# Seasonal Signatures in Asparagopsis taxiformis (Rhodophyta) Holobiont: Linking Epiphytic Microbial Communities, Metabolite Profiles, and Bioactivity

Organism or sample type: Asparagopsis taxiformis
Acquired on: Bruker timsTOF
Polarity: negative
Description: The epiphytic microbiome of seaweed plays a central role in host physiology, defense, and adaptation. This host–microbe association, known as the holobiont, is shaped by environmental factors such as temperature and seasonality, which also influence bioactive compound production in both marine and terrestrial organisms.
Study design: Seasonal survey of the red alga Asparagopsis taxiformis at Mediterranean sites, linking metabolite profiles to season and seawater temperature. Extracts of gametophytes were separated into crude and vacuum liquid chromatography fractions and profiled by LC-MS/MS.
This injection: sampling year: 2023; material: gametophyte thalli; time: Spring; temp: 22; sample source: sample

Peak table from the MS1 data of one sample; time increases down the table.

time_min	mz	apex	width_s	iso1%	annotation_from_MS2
0.60	115.025	3.9e3	12	-
0.60	117.005	3.8e3	11	-
0.60	351.061	2.5e3	7	-
0.60	275.076	2.4e3	7	-
0.63	217.004	1.7e5	19	6
0.63	174.993	2.7e4	16	-
0.63	202.988	1.5e4	14	-
0.63	317.005	1.0e4	11	21
0.63	145.000	3.1e3	11	-
0.63	284.995	2.6e3	8	-
0.63	302.990	2.4e3	10	-
0.66	287.012	4.4e3	11	-
0.66	132.982	3.9e3	11	-
0.66	200.838	2.7e3	14	-
0.66	160.977	2.7e3	13	-
0.68	173.014	5.8e3	19	-
0.68	220.997	4.0e3	18	-
0.74	140.919	3.6e3	11	-
0.77	142.918	3.1e3	30	-
0.79	112.986	2.5e3	31	-
1.34	148.962	2.3e3	63	-
1.95	100.973	2.4e3	216	-
2.30	141.017	6.8e3	210	-
3.58	235.906	2.7e3	110	-
3.91	156.943	2.8e3	199	-
4.24	194.906	3.7e3	208	-
4.29	420.189	3.5e3	6	-
4.41	222.915	6.6e3	268	-
4.48	306.898	2.8e3	136	-
4.51	288.888	4.4e3	139	-
4.54	394.852	5.2e3	188	-
4.56	328.880	5.6e3	198	-
4.79	242.177	3.6e3	11	-
5.01	318.948	4.9e3	9	-
5.16	194.063	2.9e3	12	-
5.29	239.078	2.0e4	32	18
5.33	221.068	4.3e3	30	-
5.37	261.060	3.9e3	28	-
5.43	418.201	1.3e5	9	27
5.43	440.183	7.9e3	10	26
5.43	480.175	3.2e3	9	-
5.45	157.124	4.5e3	12	-
5.47	221.155	2.6e4	6	16
5.47	355.151	3.8e3	5	-
5.49	293.177	1.3e5	6	19
5.49	236.106	4.2e4	6	14
5.49	220.147	1.5e4	7	-
5.49	315.159	8.4e3	7	-
5.49	461.115	3.5e3	5	-
5.55	309.172	2.9e3	11	-
5.62	540.581	1.0e4	20	-
5.62	542.579	7.1e3	22	-
5.64	494.593	6.2e3	6	-
5.64	492.595	5.7e3	7	-
5.64	496.591	3.1e3	6	-
5.64	490.597	3.1e3	6	-
5.64	240.833	2.4e3	5	-
5.65	538.584	6.9e3	22	-
5.76	344.879	2.6e3	62	-
5.79	291.897	2.6e3	64	-
5.86	500.817	2.7e3	66	-
5.88	144.976	4.7e3	62	-
5.89	364.875	2.9e3	63	-
5.89	417.858	2.5e3	61	-
6.01	347.887	2.4e3	62	-
6.07	245.155	2.4e3	16	-
6.08	100.986	6.0e3	166	-
6.08	171.139	5.1e3	6	-
6.12	209.155	5.5e3	10	-
6.14	334.897	1.5e4	71	-
6.15	294.905	1.4e4	112	-
6.15	244.907	3.3e3	89	-
6.17	228.932	1.6e4	147	-
6.19	206.950	1.1e4	140	-
6.19	434.845	3.0e3	172	-
6.22	269.213	2.4e3	4	-
6.24	122.968	9.1e3	146	-
6.24	206.156	5.3e3	7	-
6.24	162.960	3.7e3	158	-
6.28	235.122	3.8e4	6	13
6.28	221.155	2.1e4	6	16
6.28	259.192	2.0e4	40	-
6.28	116.929	1.6e4	122	-
6.28	292.192	1.5e4	6	19	C17H26NO3-
6.28	352.213	3.4e3	6	-
6.28	220.147	2.5e3	11	-
6.30	456.835	2.4e3	66	-
6.34	440.861	5.7e3	69	-
6.34	204.914	3.9e3	143	-
6.36	400.869	1.3e4	68	-
6.36	312.915	7.0e3	118	-
6.36	506.833	3.6e3	86	-
6.37	350.871	4.2e3	68	-
6.37	260.196	3.3e3	31	-
6.46	188.940	2.8e4	154	-
6.48	416.843	3.5e3	72	-
6.49	277.185	1.6e4	14	17
6.49	140.978	3.7e3	114	-
6.49	310.878	3.6e3	102	-
6.58	271.229	3.1e3	8	-
6.60	527.254	1.3e4	6	28
6.60	549.237	2.6e3	5	-
6.60	571.218	2.4e3	5	-
6.62	385.166	6.2e3	16	28
6.65	445.188	6.1e4	7	28
6.65	771.340	2.4e4	8	45
6.65	265.109	2.0e4	9	17
6.65	145.051	1.1e4	8	-
6.65	425.159	1.1e4	7	23
6.65	297.154	8.1e3	11	-
6.65	371.073	6.2e3	7	-
6.65	421.143	5.5e3	11	-
6.65	115.040	4.9e3	9	-
6.65	431.171	4.6e3	7	-
6.65	119.051	2.6e3	7	-
6.65	367.216	2.5e3	8	-
6.67	265.149	1.9e4	5	-
6.74	291.201	9.5e3	12	23
6.76	394.852	2.4e3	19	-
6.78	529.258	4.2e3	6	-
6.80	269.133	1.2e4	6	32
6.85	594.965	5.0e3	6	-
6.89	311.169	2.9e4	10	23
6.89	270.141	2.6e4	7	38
6.89	563.270	5.8e3	7	27
6.89	541.289	3.5e3	6	-
6.89	271.141	3.3e3	6	-
6.93	351.222	6.7e3	7	-
6.95	309.175	6.6e3	7	-
6.99	305.217	5.8e3	8	-
7.04	503.240	4.0e3	9	-
7.06	555.286	3.7e5	7	27	C25H47O11S-
7.06	277.149	4.3e4	7	31
7.06	577.268	4.1e4	8	27
7.06	481.258	2.8e4	11	26
7.06	287.224	2.5e4	44	18
7.06	599.250	2.3e4	8	30
7.06	705.295	1.1e4	6	33
7.06	639.242	1.1e4	11	35
7.06	199.171	6.7e3	7	-
7.06	705.214	6.5e3	11	32
7.06	637.289	6.0e3	7	32
7.06	278.149	5.0e3	7	-
7.06	659.271	4.7e3	8	-
7.06	745.206	2.8e3	11	-
7.06	613.244	2.4e3	7	-
7.09	719.311	4.5e3	5	-
7.09	353.201	4.0e3	6	-
7.13	271.229	3.3e3	5	-
7.15	483.274	2.9e4	10	22	LPG 16:0, C22H45O9P [M-H]-
7.15	325.185	2.8e4	10	19
7.15	505.256	3.7e3	10	-
7.15	312.255	3.3e3	5	-
7.15	527.238	2.5e3	9	-
7.17	284.157	7.6e3	11	-
7.19	293.179	9.5e3	8	20
7.19	605.356	4.5e3	7	-
7.22	531.319	3.3e3	10	-
7.22	284.659	2.6e3	11	-
7.22	319.232	2.4e3	12	-
7.26	334.897	8.7e3	50	-
7.27	509.290	2.9e3	7	-
7.38	653.377	2.3e4	6	33
7.38	339.201	1.8e4	10	21
7.38	713.398	1.5e4	6	40
7.38	675.359	7.2e3	7	39
7.38	697.340	4.4e3	5	-
7.42	243.197	7.6e3	46	-
7.42	683.334	4.6e3	5	-
7.44	225.187	5.7e3	7	-
7.44	653.302	5.6e3	6	38
7.48	699.365	1.3e4	7	40
7.48	337.206	4.6e3	6	-
7.54	583.318	7.7e3	5	-
7.54	213.186	3.4e3	5	-
7.56	719.370	1.0e4	7	43
7.56	867.272	2.8e3	5	-
7.61	659.288	2.6e3	4	-
7.61	381.233	2.4e3	4	-
7.63	473.283	1.3e4	5	32
7.66	377.247	5.7e3	6	-
7.66	705.236	4.1e3	4	-
7.66	369.301	2.6e3	5	-
7.68	703.238	3.4e3	4	-
7.68	297.244	3.4e3	8	-
7.71	321.211	3.0e3	4	-
7.76	623.418	7.2e3	5	44
7.78	299.202	1.1e4	5	-
7.82	263.166	2.9e3	5	-
7.89	233.156	5.5e3	6	-
7.90	239.202	8.4e3	6	-
7.98	255.234	3.9e4	9	17
8.00	551.345	2.9e3	11	-
8.02	227.202	8.5e4	7	14
8.02	491.324	3.6e3	6	-
8.12	250.145	3.4e3	5	-
8.19	666.062	5.6e3	5	-
8.23	405.280	2.5e3	5	-
8.28	205.160	1.9e5	6	15
8.36	253.218	1.3e5	7	18
8.38	443.142	2.4e3	49	-
8.40	272.232	2.8e3	63	-
8.44	281.249	1.2e4	14	22
8.51	241.218	9.5e4	7	16
8.57	353.307	2.1e4	6	21
8.59	271.229	1.5e4	64	-
8.59	343.268	2.4e3	40	-
8.63	469.239	2.4e3	66	-
8.65	301.218	4.1e3	16	-
8.67	484.307	8.7e3	6	-
8.72	279.234	2.3e4	7	20
8.78	305.198	4.1e4	34	23
8.78	352.323	2.3e4	5	27
8.78	412.344	1.3e4	5	-
8.78	334.312	5.8e3	5	-
8.78	429.248	4.5e3	70	-
8.78	398.328	3.8e3	5	-
8.80	351.291	9.1e3	8	26
8.80	534.303	6.0e3	5	-
8.80	709.420	2.4e3	5	-
8.82	267.234	2.7e4	10	19
8.85	350.307	4.2e3	17	-
8.87	428.339	2.9e3	7	-
8.93	785.453	5.6e3	5	44
8.93	467.232	4.1e3	72	39
8.97	549.384	4.7e3	6	-
8.99	255.234	1.1e6	6	16
8.99	585.530	1.5e4	6	49
8.99	323.221	4.5e3	6	-
8.99	295.227	3.3e3	5	-
8.99	561.439	2.3e3	5	-
9.01	329.289	7.2e4	62	26
9.01	855.495	4.8e3	17	49
9.01	410.267	2.3e3	60	-
9.03	691.288	8.5e3	33	-
9.05	479.330	5.0e3	9	31
9.08	355.323	2.9e4	5	27
9.08	811.468	2.4e3	5	-
9.10	690.285	2.8e4	30	-
9.10	284.260	1.1e4	32	-
9.10	672.294	4.4e3	19	37
9.12	443.243	3.9e4	58	-
9.12	445.240	1.7e4	58	32
9.12	409.266	8.9e3	66	-
9.12	651.449	4.0e3	11	-
9.15	303.234	8.7e3	9	-
9.15	658.279	7.0e3	19	28
9.15	563.400	5.7e3	10	-
9.17	469.288	2.6e3	64	-
9.19	281.249	2.5e5	10	20
9.19	737.453	1.6e5	8	41
9.19	611.546	3.9e3	10	50
9.19	869.511	3.9e3	11	57
9.25	295.265	1.5e4	10	21
9.28	695.314	1.5e4	5	-
9.28	763.469	1.4e4	7	-
9.28	676.274	1.0e4	35	33
9.31	407.266	8.5e4	67	30
9.31	444.245	1.3e4	55	-
9.31	843.393	5.5e3	6	-
9.33	700.325	6.8e4	22	32	C37H43FN7O6-
9.33	269.249	6.7e4	17	17
9.33	680.319	1.1e4	23	34
9.33	516.289	1.1e4	23	37
9.33	640.304	6.1e3	25	37
9.33	845.393	5.5e3	8	46
9.33	476.276	5.3e3	24	36
9.33	496.283	4.6e3	24	26
9.33	785.543	2.6e3	10	-
9.36	587.340	6.0e3	40	40
9.36	789.483	3.2e3	6	-
9.36	589.416	2.7e3	6	-
9.38	686.310	1.4e5	25	30
9.38	467.288	2.3e4	58	34
9.38	751.468	1.4e4	6	-
9.38	666.304	6.7e3	23	37
9.41	839.499	1.8e5	7	49
9.41	577.415	5.2e3	11	28
9.41	997.422	3.9e3	9	60
9.43	668.319	3.8e3	43	-
9.48	453.272	2.5e4	37	30
9.48	512.363	3.8e3	33	-
9.48	307.265	3.6e3	7	-
9.48	815.499	2.9e3	6	-
9.51	1001.373	7.4e3	9	51
9.51	691.457	6.2e3	6	-
9.51	284.266	5.1e3	15	-
9.53	591.431	1.0e4	8	32
9.59	765.484	1.8e6	7	42
9.59	242.177	4.3e4	12	16	C13H24NO3-
9.59	555.268	2.6e3	116	-
9.62	658.279	3.3e4	10	27
9.62	672.294	1.1e4	12	-
9.62	867.468	2.5e3	10	-
9.62	865.469	2.3e3	9	-
9.64	791.500	2.4e4	7	45
9.64	841.514	1.0e4	7	-
9.64	717.474	2.6e3	18	-
9.67	157.124	2.7e4	12	-
9.67	720.295	5.1e3	12	-
9.67	927.346	4.0e3	9	-
9.67	134.895	3.2e3	51	-
9.70	785.544	3.0e3	7	-
9.70	328.287	2.6e3	12	-
9.73	295.265	1.2e5	8	21
9.73	625.560	3.0e3	8	-
9.76	779.500	2.9e4	7	46
9.76	867.534	3.0e3	7	-
9.81	369.302	4.1e3	7	-
9.81	801.574	2.6e3	42	-
9.87	339.328	2.2e4	11	25
9.87	815.590	2.9e3	33	57
9.90	693.472	5.7e3	9	-
9.94	658.279	5.2e4	11	28
9.94	672.294	1.9e4	11	31
9.94	488.258	3.8e3	11	-
9.94	612.273	3.5e3	8	-
9.97	686.310	4.8e5	15	29
9.97	283.265	4.3e5	8	20
9.97	793.515	3.1e5	8	45
9.97	700.325	1.5e5	15	32
9.97	516.289	2.6e4	15	30
9.97	640.304	2.1e4	15	29
9.97	391.022	1.3e4	13	-
9.97	476.277	1.1e4	15	34
9.97	613.561	9.7e3	8	50
9.97	496.283	9.6e3	15	34
9.97	556.302	8.2e3	15	33
9.97	313.295	7.7e3	17	-
9.97	666.304	7.5e3	15	31
9.97	332.298	6.7e3	15	22
9.97	680.319	6.3e3	17	39
9.97	405.038	6.1e3	15	-
9.97	305.004	4.1e3	15	-
9.97	536.295	3.7e3	15	-
9.97	345.017	3.3e3	15	-
10.00	676.280	1.3e4	17	34
10.00	819.531	6.9e3	7	-
10.00	769.501	4.0e3	7	-
10.03	741.517	1.0e4	11	44
10.06	719.488	9.0e3	7	-
10.09	451.294	1.0e4	115	-
10.09	405.287	6.5e3	70	-
10.09	309.281	3.7e3	9	-
10.12	925.567	2.9e3	12	53
10.15	767.532	2.9e3	19	51
10.15	889.590	2.3e3	10	-
10.17	381.375	1.2e4	21	27
10.17	949.612	7.9e3	12	53
10.17	935.596	6.9e3	12	52
10.17	807.527	2.7e3	66	-
10.20	938.398	4.0e3	29	47
10.20	936.400	3.0e3	26	49
10.20	538.448	2.8e3	7	-
10.20	853.533	2.4e3	23	-
10.23	452.295	3.4e3	107	-
10.23	365.266	3.3e3	56	-
10.23	900.423	2.7e3	29	-
10.23	902.422	2.4e3	27	-
10.26	720.296	8.9e3	10	31
10.26	441.264	4.6e3	42	-
10.26	328.287	4.5e3	10	-
10.26	734.311	2.7e3	7	-
10.29	423.422	1.5e4	47	-
10.32	376.297	2.3e4	74	-
10.32	311.297	4.3e3	7	-
10.35	561.451	2.6e3	11	-
10.38	459.328	1.5e4	7	40
10.38	424.425	4.7e3	45	-
10.38	911.512	3.3e3	11	-
10.41	389.310	1.4e5	66	27
10.41	375.294	8.6e4	70	-
10.41	367.359	3.1e4	16	24
10.41	821.547	1.8e4	7	48
10.41	851.492	1.0e4	11	55
10.41	897.496	6.9e3	11	49
10.41	889.466	6.4e3	11	48
10.41	887.467	4.7e3	11	44
10.41	913.510	4.0e3	11	-
10.47	607.422	4.8e3	7	-
10.47	214.836	4.1e3	72	-
10.47	621.438	3.8e3	7	-
10.50	686.310	1.8e5	15	30
10.50	700.326	6.6e4	15	34
10.50	391.312	9.2e3	68	-
10.50	391.022	5.0e3	15	-
10.50	297.281	4.6e3	14	-
10.50	678.279	4.2e3	17	60
10.50	476.277	4.1e3	13	-
10.50	949.611	3.9e3	12	52
10.50	405.038	3.2e3	13	-
10.52	676.280	1.2e4	15	-
10.52	516.289	8.1e3	17	-
10.52	332.296	4.0e3	17	-
10.52	496.283	3.9e3	14	-
10.52	927.470	3.3e3	10	49
10.52	809.542	3.0e3	22	-
10.55	832.325	4.8e3	30	-
10.58	329.289	9.9e4	45	25
10.58	377.296	5.6e3	65	-
